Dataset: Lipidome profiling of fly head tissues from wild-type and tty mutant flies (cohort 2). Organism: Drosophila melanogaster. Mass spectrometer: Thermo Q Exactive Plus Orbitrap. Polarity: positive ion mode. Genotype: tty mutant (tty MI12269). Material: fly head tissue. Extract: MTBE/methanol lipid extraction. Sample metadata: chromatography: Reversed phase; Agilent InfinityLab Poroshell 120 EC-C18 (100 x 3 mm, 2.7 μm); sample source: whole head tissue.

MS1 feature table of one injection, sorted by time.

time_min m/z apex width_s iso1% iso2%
12.12 333.219 8.1e5 9 21 8
12.12 608.428 2.1e5 10 - -
12.12 664.517 1.2e5 11 - -
12.13 722.430 1.7e5 9 - -
12.13 645.567 1.4e5 9 - -
12.14 699.664 3.0e5 10 - -
12.14 411.430 2.9e5 11 29 -
12.14 494.565 2.6e5 12 42 -
12.14 397.414 1.5e5 13 30 -
12.14 947.501 1.0e5 66 47 -
12.15 369.383 5.0e5 13 26 -
12.15 319.252 1.8e5 10 - -
12.15 700.490 1.0e5 12 - -
12.15 708.414 3.1e5 7 43 -
12.15 809.071 2.2e5 15 49 -
12.15 621.309 1.6e5 12 - -
12.15 996.717 1.0e5 5 64 -
12.16 822.501 8.2e5 12 55 -
12.16 762.527 4.9e5 14 54 -
12.16 321.315 4.7e5 10 25 -
12.16 878.564 4.3e5 12 - -
12.16 426.449 4.1e5 8 - -
12.16 442.367 3.3e5 12 32 -
12.16 767.482 3.1e5 13 40 -
12.16 388.378 3.0e5 11 - -
12.16 397.389 2.0e5 11 - -
12.16 638.336 1.4e5 11 44 -
12.16 839.479 1.2e5 8 - -
12.17 883.520 2.6e5 13 - -
12.18 903.495 6.4e5 12 50 19
12.18 405.299 1.5e5 21 - -
12.18 952.691 1.2e5 14 - -
12.18 427.281 1.2e5 17 - -
12.19 859.532 8.8e5 11 46 -
12.19 817.546 6.9e5 11 56 -
12.19 826.542 2.6e5 10 38 -
12.19 831.498 2.2e5 12 63 -
12.19 590.195 2.2e5 10 22 -
12.19 643.291 2.2e5 9 36 -
12.19 787.058 1.8e5 11 49 -
12.19 396.394 1.8e5 14 - -
12.19 838.475 1.8e5 7 - -
12.19 805.936 1.7e5 11 - -
12.19 787.925 1.3e5 13 - -
12.19 745.500 1.2e5 12 - -
12.20 809.517 1.2e5 11 56 -
12.21 330.245 7.4e5 9 - -
12.21 412.248 1.9e5 13 - -
12.21 465.206 1.8e5 12 - -
12.21 405.228 1.6e5 12 - -
12.21 760.501 2.2e5 13 - -
12.21 493.248 2.0e5 10 38 -
12.21 493.349 1.9e5 7 - -
12.21 677.493 1.8e5 13 - -
12.21 508.472 1.5e5 14 - -
12.21 861.538 1.2e5 14 - -
12.21 819.552 1.2e5 10 - -
12.23 411.245 8.3e5 12 - -
12.23 585.239 2.4e5 10 - -
12.23 345.216 1.6e5 10 - -
12.23 383.246 1.3e5 11 - -
12.23 487.384 1.3e5 9 - -
12.24 676.490 4.4e5 16 - -
12.24 461.366 3.8e5 11 18 -
12.24 666.576 2.2e5 8 47 -
12.24 824.508 1.4e5 11 - -
12.24 407.312 1.4e5 17 - -
12.24 409.328 1.3e5 16 - -
12.24 307.094 1.2e5 11 - -
12.24 946.160 1.2e5 13 - -
12.24 788.427 1.2e5 11 - -
12.24 635.495 1.2e5 10 - -
12.24 822.466 1.0e5 8 - -
12.25 488.394 3.5e5 11 27 -
12.25 786.555 2.0e5 15 - -
12.27 698.472 2.3e5 12 - -
12.27 934.639 1.6e5 8 - -
12.27 778.631 1.4e5 11 - -
12.27 939.594 1.3e5 9 69 -
12.27 779.634 1.2e5 7 - -
12.27 635.447 1.0e5 15 - -
12.28 788.542 7.3e5 12 40 12
12.28 793.498 3.4e5 10 45 -
12.28 530.441 2.3e5 11 - -
12.28 449.308 1.6e5 11 - -
12.28 771.516 1.1e5 12 - -
12.28 923.645 1.1e5 14 129 -
12.28 850.457 3.2e5 13 46 -
12.28 443.304 1.7e5 18 - -
12.29 399.346 5.6e5 17 - -
12.29 416.373 4.0e5 18 - -
12.29 735.499 2.0e5 14 - -
12.29 756.478 1.8e5 15 - -
12.29 472.399 1.5e5 12 - -
12.29 809.500 1.3e5 12 - -
12.29 815.481 1.2e5 11 - -
12.29 523.300 1.2e5 12 - -
12.30 477.354 3.3e5 11 30 -
12.30 656.425 1.1e5 13 - -
12.31 738.527 3.5e5 11 - -
12.31 742.530 1.3e5 9 70 -
12.31 651.507 1.3e5 10 46 -
12.32 549.487 3.9e5 14 - -
12.32 634.443 2.8e5 14 - -
12.32 743.482 2.7e5 10 - -
12.32 744.432 2.5e5 8 94 -
12.32 715.387 1.5e5 15 - -
12.32 828.977 1.5e5 11 - -
12.32 444.404 1.5e5 13 - -
12.32 765.045 1.4e5 13 - -
12.32 339.308 1.2e5 9 - -
12.33 421.328 5.5e5 13 31 -
12.33 704.898 1.8e5 13 - -
12.33 745.436 1.1e5 9 - -
12.33 755.423 1.0e5 9 105 -
12.34 343.260 5.8e5 9 30 -
12.34 321.278 4.9e5 10 23 -
12.34 787.520 2.9e5 15 - -
12.34 417.376 1.1e5 15 - -
12.34 837.538 1.0e5 11 - -
12.34 550.490 1.5e5 13 - -
12.34 587.550 1.3e5 12 47 -
12.34 355.258 1.3e5 10 - -
12.35 338.305 4.8e5 9 - -
12.35 704.396 2.7e5 12 - -
12.35 400.350 1.5e5 13 - -
12.36 835.532 6.0e5 12 46 -
12.36 464.373 5.4e5 21 34 -
12.36 513.470 4.6e5 13 - -
12.36 734.496 3.0e5 16 - -
12.36 880.499 1.6e5 11 - -
12.36 739.530 1.6e5 13 - -
12.36 493.407 1.3e5 19 - -
12.36 902.134 1.2e5 13 - -
12.36 721.501 1.1e5 11 43 -
12.36 744.486 1.0e5 10 - -
12.37 718.582 2.5e5 12 41 -
12.37 808.929 1.3e5 9 99 -
12.37 522.378 1.2e5 10 - -
12.38 527.334 2.2e5 10 35 -
12.38 508.427 1.6e5 20 - -
12.38 556.529 1.3e5 13 48 -
12.39 702.506 8.7e5 15 - -
12.39 510.488 7.5e5 12 34 -
12.39 649.491 3.6e5 13 45 -
12.39 879.496 3.4e5 13 - -
12.39 724.488 3.4e5 14 42 -
12.39 524.407 3.2e5 11 31 -
12.39 797.938 3.1e5 11 34 -
12.39 486.451 3.0e5 15 - -
12.39 379.318 1.8e5 11 - -
12.39 538.482 1.6e5 13 53 -
12.40 671.473 1.4e5 11 - -
12.40 901.632 1.3e5 14 58 -
12.40 328.320 1.1e5 11 - -
12.40 879.618 1.1e5 17 102 -
12.41 798.440 2.9e5 13 - -
12.41 435.323 2.4e5 11 38 -
12.41 675.444 1.4e5 11 39 -
12.42 703.509 3.5e5 14 - -
12.43 521.439 3.8e5 22 - -
12.43 377.338 1.0e5 15 - -
12.44 659.511 1.9e5 20 - -
12.44 395.330 1.6e5 13 - -
12.44 654.385 1.5e5 7 - -
12.45 643.896 2.0e5 15 - -
12.47 664.874 1.6e5 10 81 -
12.47 642.892 6.8e5 10 75 -
12.47 769.498 6.2e5 11 47 -
12.47 660.459 2.5e5 15 42 -
12.47 457.271 1.7e5 20 - -
12.47 575.550 1.6e5 12 45 -
12.47 554.514 1.3e5 16 - -
12.47 640.587 1.3e5 10 - -
12.47 899.503 1.2e5 22 - -
12.48 905.511 6.1e5 13 48 14
12.48 610.576 2.9e5 12 45 -
12.48 653.883 2.1e5 8 27 -
12.48 791.480 1.8e5 10 41 -
12.49 747.516 2.1e5 11 - -
12.50 857.605 1.2e5 12 80 -
12.52 670.524 2.6e5 12 - -
12.52 759.587 2.0e5 12 - -
12.52 696.399 1.9e5 16 42 -
12.52 626.215 1.9e5 13 - -
12.52 736.434 1.8e5 11 94 -
12.52 707.390 1.2e5 10 - -
12.54 570.547 1.5e5 13 42 -
12.54 671.528 1.3e5 11 - -
12.55 696.901 1.4e5 15 - -
12.57 602.522 6.2e5 16 21 -
12.57 503.370 3.8e5 13 29 -
12.57 500.467 1.9e5 18 - -
12.57 726.491 1.2e5 10 - -
12.58 795.513 3.6e5 12 - -
12.59 498.415 1.8e5 14 36 -
12.60 790.558 6.4e5 12 46 13
12.60 435.344 2.7e5 15 - -
12.60 700.488 2.0e5 12 46 -
12.60 455.312 1.9e5 16 - -
